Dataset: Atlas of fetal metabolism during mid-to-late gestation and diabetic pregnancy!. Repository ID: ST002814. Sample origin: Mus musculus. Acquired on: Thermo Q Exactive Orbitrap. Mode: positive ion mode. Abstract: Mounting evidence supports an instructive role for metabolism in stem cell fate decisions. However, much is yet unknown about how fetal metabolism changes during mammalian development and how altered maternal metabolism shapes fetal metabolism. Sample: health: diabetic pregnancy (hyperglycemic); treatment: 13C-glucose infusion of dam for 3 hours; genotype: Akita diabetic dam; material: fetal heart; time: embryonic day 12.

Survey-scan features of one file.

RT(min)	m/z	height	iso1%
15.95	698.7942	5.9e4	-
15.95	128.9938	5.6e4	-
15.95	614.8122	5.1e4	-
15.95	530.8302	4.3e4	-
15.95	168.9381	4.1e4	-
15.95	864.7852	3.6e4	-
15.95	862.8141	3.5e4	-
15.95	636.7950	3.2e4	-
15.95	945.7636	2.9e4	-
15.95	946.7967	2.7e4	-
15.95	990.7593	2.6e4	-
15.95	759.3230	2.3e4	62
15.95	128.9432	2.2e4	-
15.95	128.9645	2.2e4	-
15.95	128.9334	2.1e4	-
15.95	212.0334	1.9e4	-
15.95	592.8026	1.9e4	-
15.95	398.8854	1.4e4	-
16.01	464.8832	2.3e5	8
16.01	442.9012	1.2e5	-
16.01	208.9387	9.8e4	-
16.01	105.0428	7.9e4	-
16.01	358.8932	6.4e4	-
16.01	147.9983	5.8e4	-
16.01	724.8169	4.2e4	-
16.01	682.8260	4.0e4	-
16.01	766.8079	3.8e4	-
16.01	808.7993	3.4e4	-
16.01	861.7823	2.9e4	-
16.01	124.0972	2.7e4	-
16.01	934.7735	2.6e4	-
16.01	755.8169	2.5e4	-
16.01	186.9568	2.5e4	-
16.01	693.8161	2.4e4	-
16.01	104.0088	2.4e4	-
16.01	671.8345	2.3e4	-
16.01	651.8258	2.1e4	-
16.01	228.9512	2.0e4	-
16.01	830.7810	1.6e4	-
16.01	976.7641	1.4e4	-
16.01	620.8240	1.3e4	-
16.01	314.9030	9.6e3	-
16.06	128.9693	1.4e5	-
16.06	128.9381	1.0e5	-
16.06	732.8040	7.3e4	-
16.06	502.8391	7.1e4	-
16.06	128.9496	6.3e4	-
16.06	128.9921	6.1e4	-
16.06	168.9698	5.5e4	-
16.06	816.7866	5.2e4	-
16.06	900.7699	5.1e4	-
16.06	462.8204	4.7e4	-
16.06	586.8214	4.3e4	-
16.06	640.8350	3.7e4	-
16.06	754.7857	3.2e4	-
16.06	692.7856	3.0e4	-
16.06	598.8437	2.9e4	-
16.06	144.9204	2.8e4	-
16.06	794.8037	2.6e4	-
16.06	629.8432	2.6e4	-
16.06	609.8332	2.4e4	-
16.06	608.8027	2.2e4	-
16.06	662.8162	1.4e4	-
16.12	396.8747	2.0e5	-
16.12	542.8576	1.7e5	-
16.12	356.8560	1.6e5	-
16.12	374.8927	1.3e5	-
16.12	268.9024	1.1e5	-
16.12	418.8568	1.0e5	-
16.12	564.8395	8.8e4	-
16.12	480.8573	8.6e4	-
16.12	396.8486	8.3e4	-
16.12	648.8219	7.6e4	-
16.12	144.9461	7.2e4	-
16.12	626.8399	6.1e4	-
16.12	458.8750	6.0e4	-
16.12	440.8390	5.2e4	-
16.12	670.8034	4.9e4	-
16.12	224.9126	4.7e4	-
16.12	710.8222	4.6e4	-
16.12	146.1654	4.4e4	-
16.12	524.8210	3.2e4	-
16.12	144.9736	2.9e4	-
16.12	314.8897	2.9e4	-
16.12	630.7875	2.3e4	-
16.12	714.7693	2.2e4	-
16.12	568.7847	2.2e4	-
16.12	292.8822	2.1e4	-
16.12	230.9082	2.1e4	-
16.12	336.8716	1.8e4	-
16.12	84.9119	1.6e4	-
16.18	290.9103	1.9e5	-
16.18	350.8480	1.8e5	-
16.18	412.8486	1.2e5	-
16.18	558.8316	1.1e5	-
16.18	372.8299	9.2e4	-
16.18	580.8135	6.5e4	-
16.18	664.7956	5.6e4	-
16.18	496.8310	5.0e4	-
16.18	434.8307	4.8e4	-
16.18	518.8129	4.4e4	-
16.18	412.8228	4.1e4	-
16.18	642.8133	3.3e4	-
16.18	456.8129	3.3e4	-
16.18	764.7514	3.1e4	-
16.18	478.7949	2.9e4	-
16.18	602.7954	2.4e4	-
16.18	78.9640	1.5e4	-
16.18	414.8468	1.5e4	-
16.18	212.1048	1.2e4	-
16.18	228.0068	9.7e3	-
16.23	306.8582	2.0e5	-
16.23	306.8841	1.8e5	-
16.23	80.9545	1.1e5	-
16.23	574.8053	9.3e4	-
16.23	390.8665	7.9e4	-
16.23	596.7874	7.1e4	-
16.23	144.9079	5.9e4	-
16.23	144.9216	5.3e4	-
16.23	474.8491	4.9e4	-
16.23	284.8763	4.8e4	-
16.23	680.7695	4.8e4	-
16.23	144.9229	4.2e4	-
16.23	512.8051	3.9e4	-
16.23	330.8637	3.5e4	-
16.23	780.7260	3.3e4	-
16.23	450.8046	3.3e4	-
16.23	658.7870	3.2e4	-
16.23	428.7976	3.1e4	-
16.23	308.8562	3.0e4	-
16.23	534.7870	2.9e4	-
16.23	124.9440	2.9e4	-
16.23	144.9396	2.6e4	-
16.23	352.8457	2.5e4	-
16.23	576.8037	2.5e4	-
16.23	472.7869	2.4e4	-
16.23	618.7688	2.3e4	-
16.23	718.7258	2.1e4	-
16.23	144.9142	1.7e4	-
16.23	662.7372	1.7e4	-
16.29	344.8400	2.2e5	-
16.29	244.8839	1.9e5	-
16.29	322.8322	1.3e5	-
16.29	366.8221	1.3e5	-
16.29	428.8225	1.1e5	-
16.29	590.7793	9.4e4	-
16.29	406.8406	7.1e4	-
16.29	612.7612	5.9e4	-
16.29	490.8231	4.8e4	-
16.29	388.8038	4.3e4	-
16.29	696.7433	3.9e4	-
16.29	674.7606	2.9e4	-
16.29	796.6998	2.9e4	-
16.29	324.8301	2.7e4	-
16.29	734.6997	2.6e4	-
16.29	368.8198	2.6e4	-
16.29	880.6826	2.5e4	-
16.29	246.8820	2.4e4	-
16.29	550.7606	2.4e4	-
16.29	430.8202	2.2e4	-
16.29	488.7614	2.1e4	-
16.29	614.7596	2.0e4	-
16.29	272.0330	2.0e4	-
16.29	758.7426	2.0e4	-
16.29	634.7430	1.9e4	-
16.29	510.7429	1.7e4	-
16.29	834.6556	1.7e4	-
16.29	651.7479	1.4e4	-
16.29	408.8384	1.4e4	-
16.29	704.7276	1.2e4	-
16.29	390.8019	1.0e4	-
16.29	78.9377	9.6e3	-
16.29	672.6981	7.9e3	-
16.35	96.9283	2.6e5	-
16.35	298.8136	2.5e5	-
16.35	322.8581	1.8e5	-
16.35	276.8317	1.5e5	-
16.35	360.8139	1.4e5	-
16.35	218.8661	1.3e5	-
16.35	444.7963	9.7e4	-
16.35	338.8321	9.3e4	-
16.35	382.7960	8.5e4	-
16.35	232.8419	8.1e4	-
16.35	606.7532	7.0e4	-
16.35	238.8757	6.9e4	-
16.35	300.8117	6.9e4	-
16.35	338.8061	6.8e4	-
16.35	262.8558	6.5e4	-
16.35	140.9177	6.5e4	-
16.35	628.7352	6.2e4	19
16.35	79.9904	6.1e4	-
16.35	422.8145	5.5e4	-
16.35	460.7704	4.9e4	-
16.35	506.7970	4.8e4	-
16.35	712.7171	4.6e4	-
16.35	278.8298	4.4e4	-
16.35	346.8378	4.4e4	-
16.35	728.6913	4.4e4	28
16.35	288.0069	4.3e4	-
16.35	376.7880	4.3e4	-
16.35	528.7789	4.1e4	-
16.35	314.7875	4.0e4	-
16.35	362.8117	4.0e4	-
16.35	522.7712	3.9e4	-
16.35	160.9085	3.8e4	-
16.35	324.8558	3.8e4	-
16.35	243.9807	3.8e4	-
16.35	180.8717	3.5e4	-
16.35	592.7774	3.3e4	-
16.35	164.8978	3.0e4	-
16.35	404.7781	3.0e4	-
16.35	398.7702	3.0e4	-
16.35	608.7511	3.0e4	-
16.35	198.9230	2.9e4	-
16.35	160.9548	2.8e4	-
16.35	340.8299	2.7e4	-
16.35	384.7938	2.7e4	-
16.35	690.7344	2.7e4	-
16.35	466.7786	2.7e4	-
16.35	222.9019	2.6e4	-
16.35	438.7885	2.6e4	-
16.35	446.7941	2.5e4	-
16.35	354.7798	2.4e4	-
16.35	706.7076	2.4e4	-
16.35	160.8470	2.3e4	-
16.35	340.8042	2.2e4	-
16.35	650.7162	2.1e4	-
16.35	750.6731	2.0e4	-
16.35	896.6573	2.0e4	-
16.35	790.6911	1.8e4	-
16.35	444.7718	1.7e4	-
16.35	316.7854	1.7e4	-
16.35	420.7519	1.7e4	-
16.35	828.6469	1.6e4	-
16.35	678.7102	1.6e4	-
16.35	778.6667	1.6e4	-
16.35	160.9071	1.6e4	-
16.35	774.7175	1.6e4	-
16.35	482.7527	1.5e4	-
16.35	112.9316	1.5e4	-
16.35	232.0405	1.5e4	-
16.35	504.7353	1.5e4	-
16.35	814.6721	1.4e4	-
16.35	681.7161	1.4e4	-
16.35	666.6910	1.4e4	-
16.35	582.7080	1.3e4	-
16.35	526.7166	1.2e4	-
16.35	850.6286	1.2e4	-
16.35	524.7686	1.2e4	-
16.35	530.7772	1.2e4	-
16.35	620.7466	1.1e4	-
16.35	546.7511	1.1e4	-
16.35	692.7347	1.1e4	-
16.35	617.7432	1.1e4	-
16.35	914.6278	9.7e3	-
16.35	694.6828	9.6e3	-
16.35	643.7605	9.5e3	-
16.35	723.7071	9.3e3	-
16.35	694.7371	9.1e3	-
16.35	752.6701	8.5e3	-
16.35	772.6535	8.4e3	-
16.35	332.1621	8.2e3	-
16.40	644.7090	3.7e4	-
16.40	622.7269	3.3e4	-
16.40	544.7528	3.2e4	-
16.40	160.9252	3.1e4	-
16.40	812.6734	2.8e4	-
16.40	144.9485	2.7e4	-
16.40	277.0950	2.7e4	-
16.40	234.8400	2.5e4	-
16.40	744.6649	2.1e4	-
16.40	462.7682	2.0e4	-
16.40	646.7070	2.0e4	-
16.40	912.6303	1.9e4	-
16.40	560.7264	1.9e4	-
16.40	176.8671	1.8e4	-
16.40	566.7345	1.8e4	-
16.40	714.7169	1.7e4	-
16.40	766.6469	1.5e4	-
16.40	421.1736	1.5e4	-
16.40	732.6936	1.2e4	-
16.40	94.9270	1.2e4	-
16.40	143.9269	1.1e4	-
16.40	721.7026	1.1e4	-
16.40	588.7161	1.0e4	-
16.40	934.6111	9.8e3	-
16.46	89.0692	2.5e4	-
16.46	160.9566	2.1e4	-
16.46	144.9749	1.8e4	-
16.52	112.9802	4.3e4	-
16.52	152.9724	1.6e4	-
16.58	192.9651	7.4e3	-
16.64	432.2380	5.9e3	-
16.64	134.0812	5.6e3	-
16.69	212.0796	7.5e3	-
16.69	278.2116	5.3e3	-
16.75	636.7200	6.5e3	-
16.81	212.0121	1.7e4	-
16.81	113.1078	5.5e3	-
16.81	542.6906	5.2e3	-
16.87	424.8125	9.5e3	-
16.87	746.6650	8.5e3	-
16.87	682.6640	7.7e3	-
16.87	782.6206	7.7e3	-
16.87	360.8294	7.1e3	-
16.87	806.6657	7.1e3	-
16.87	928.6044	7.0e3	-
16.87	626.7282	6.9e3	-
16.87	562.7244	5.9e3	-
16.87	198.1238	5.3e3	-
16.87	163.0757	4.0e3	-
16.92	276.8317	9.6e4	-
16.92	338.8320	5.1e4	-
16.92	232.8419	5.0e4	-
16.92	376.7880	5.0e4	-
16.92	314.7875	3.9e4	-
16.92	622.7271	3.7e4	-
16.92	438.7885	2.6e4	-
16.92	278.8299	2.5e4	-
16.92	240.8866	2.1e4	-
16.92	476.7444	2.0e4	-
16.92	378.7858	1.9e4	-
16.92	660.6830	1.9e4	-
16.92	254.8651	1.8e4	-
16.92	316.7856	1.5e4	-
16.92	624.7253	1.5e4	-
16.92	538.7449	1.4e4	-
16.92	638.7002	1.4e4	-
16.92	336.8107	1.1e4	-
16.92	478.7430	9.9e3	-
16.92	400.7688	8.8e3	-
16.92	722.6817	8.4e3	-
16.92	454.7261	8.2e3	-
16.92	440.7868	7.6e3	-
16.92	520.6948	7.2e3	-
16.92	402.7827	7.2e3	-
16.92	228.1962	6.3e3	-
16.98	250.8436	3.2e4	-
16.98	172.9197	2.4e4	-
16.98	320.8369	1.6e4	-
16.98	274.8585	1.5e4	-
16.98	356.8050	1.4e4	-
16.98	438.7522	1.3e4	-
16.98	332.7890	1.3e4	-
16.98	212.8521	1.1e4	-
16.98	290.8322	1.0e4	-
16.98	216.9095	1.0e4	-
16.98	372.7803	8.6e3	-
16.98	252.8411	7.3e3	-
16.98	212.9121	6.0e3	-
16.98	234.8340	5.7e3	-
16.98	342.8272	5.0e3	-
17.04	194.8773	4.2e4	-
17.04	238.8913	2.4e4	-
17.04	316.8154	2.3e4	-
17.04	152.9204	2.2e4	-
17.04	174.8962	1.3e4	-
17.04	422.7773	1.1e4	-
17.04	332.8421	9.7e3	-
17.04	406.8029	9.1e3	-
17.04	504.7215	8.2e3	-
17.04	282.8810	6.9e3	-
17.04	516.8437	6.8e3	-
17.04	235.9034	6.4e3	-
17.04	276.8567	6.0e3	-
17.04	157.9798	5.8e3	-
17.04	398.7598	5.4e3	-
17.04	250.1804	4.6e3	-
17.10	234.8701	4.2e4	-
17.10	218.8919	2.5e4	-
17.10	72.0816	1.9e4	-
17.10	258.8845	1.9e4	-
17.10	196.8787	1.7e4	-
17.10	220.8898	8.3e3	-
17.10	316.8685	8.3e3	-
17.10	250.8976	7.8e3	-
17.10	304.8630	7.1e3	-
17.10	371.9898	5.9e3	-
17.10	89.0716	4.6e3	-
17.16	89.1080	8.7e4	-
17.16	300.8415	2.6e4	-
17.16	137.9805	2.3e4	-
17.16	153.9580	2.3e4	-
17.16	222.9172	1.5e4	-
17.16	394.8459	1.0e4	-
17.16	211.9573	9.8e3	-
17.16	200.9354	8.9e3	-
17.16	244.9253	7.3e3	-
17.16	390.8290	7.1e3	-
17.16	235.9571	7.0e3	-
17.16	500.8700	6.9e3	-
17.16	212.9411	6.7e3	-
17.16	312.0256	6.5e3	-
17.16	258.8527	5.2e3	-
17.16	274.9106	4.8e3	-
17.16	182.9492	4.3e3	-
17.16	118.1007	4.2e3	-
17.22	178.9032	5.0e4	-
17.22	209.0691	3.6e4	-
17.22	202.9182	3.6e4	15
